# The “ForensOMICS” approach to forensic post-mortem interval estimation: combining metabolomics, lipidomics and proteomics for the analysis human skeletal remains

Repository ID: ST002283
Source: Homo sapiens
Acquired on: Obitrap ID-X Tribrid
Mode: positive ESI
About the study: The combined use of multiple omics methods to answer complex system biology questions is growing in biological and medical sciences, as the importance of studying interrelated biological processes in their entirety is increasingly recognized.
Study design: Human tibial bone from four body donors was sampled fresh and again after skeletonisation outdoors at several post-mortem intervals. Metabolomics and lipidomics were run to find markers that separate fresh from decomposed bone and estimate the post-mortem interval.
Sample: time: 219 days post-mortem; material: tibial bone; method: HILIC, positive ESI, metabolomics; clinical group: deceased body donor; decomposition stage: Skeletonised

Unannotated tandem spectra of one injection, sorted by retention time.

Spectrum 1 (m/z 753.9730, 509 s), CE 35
ion at 87.0435, 300
ion at 89.0592, 1000
ion at 98.9225, 262
ion at 133.0853, 517
ion at 189.9314, 430
ion at 256.7504, 433
ion at 278.1992, 465
ion at 359.2769, 506
ion at 518.7887, 466
ion at 636.9642, 487

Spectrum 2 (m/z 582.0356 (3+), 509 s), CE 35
ion at 173.4592, 1000
ion at 402.3609, 172
ion at 467.1759, 175
ion at 537.5356, 234
ion at 606.5926, 174
ion at 627.9363, 173
ion at 748.6547, 187
ion at 910.3311, 186
ion at 1083.8416, 180
ion at 1541.8501, 190

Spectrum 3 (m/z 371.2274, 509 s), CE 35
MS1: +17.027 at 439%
ion at 67.0131, 988
ion at 71.0852, 994
ion at 120.1085, 865
ion at 230.8079, 1000
ion at 347.7577, 906

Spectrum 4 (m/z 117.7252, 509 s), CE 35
ion at 58.0648, 1000
ion at 59.0726, 688
ion at 72.0804, 30

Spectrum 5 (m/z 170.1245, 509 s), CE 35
ion at 52.9719, 477
ion at 58.0649, 1000
ion at 59.0726, 699
ion at 90.0460, 643

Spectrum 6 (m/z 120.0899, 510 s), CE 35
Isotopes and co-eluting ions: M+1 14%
ion at 58.0648, 633
ion at 59.0682, 83
ion at 59.0726, 451
ion at 60.0715, 83
ion at 69.9007, 54
ion at 99.9901, 56
ion at 120.0900, 1000

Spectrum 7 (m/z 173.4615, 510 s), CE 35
ion at 56.9151, 886
ion at 118.9032, 967
ion at 125.0057, 1000
ion at 126.0802, 895
ion at 137.8698, 884

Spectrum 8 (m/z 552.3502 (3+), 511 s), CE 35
ion at 173.4491, 168
ion at 173.4614, 1000
ion at 173.4727, 150
ion at 372.0546, 156
ion at 441.7376, 155
ion at 535.4567, 224
ion at 783.2908, 166
ion at 1058.2122, 180
ion at 1149.6519, 176
ion at 1213.0420, 158

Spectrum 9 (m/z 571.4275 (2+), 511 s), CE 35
ion at 133.0853, 1000
ion at 147.3400, 397
ion at 147.3498, 603
ion at 147.3597, 685
ion at 147.3695, 552
ion at 147.3788, 445
ion at 173.4591, 740
ion at 177.1116, 462
ion at 404.2137, 480
ion at 733.0045, 437

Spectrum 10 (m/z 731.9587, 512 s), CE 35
ion at 87.0442, 364
ion at 89.0599, 1000
ion at 133.0862, 814
ion at 140.0744, 325
ion at 196.1762, 328
ion at 309.2906, 323
ion at 382.0221, 318
ion at 402.4464, 327
ion at 408.2397, 379
ion at 441.7092, 319

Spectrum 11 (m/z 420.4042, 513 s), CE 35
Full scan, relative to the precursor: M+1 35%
ion at 65.9959, 1000
ion at 73.0867, 874
ion at 90.9762, 968
ion at 217.0747, 1000
ion at 385.9888, 916

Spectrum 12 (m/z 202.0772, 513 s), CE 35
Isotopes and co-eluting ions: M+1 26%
ion at 62.0113, 29
ion at 70.0247, 30
ion at 77.1055, 33
ion at 79.0243, 27
ion at 86.8740, 32
ion at 102.0908, 39
ion at 202.0769, 1000
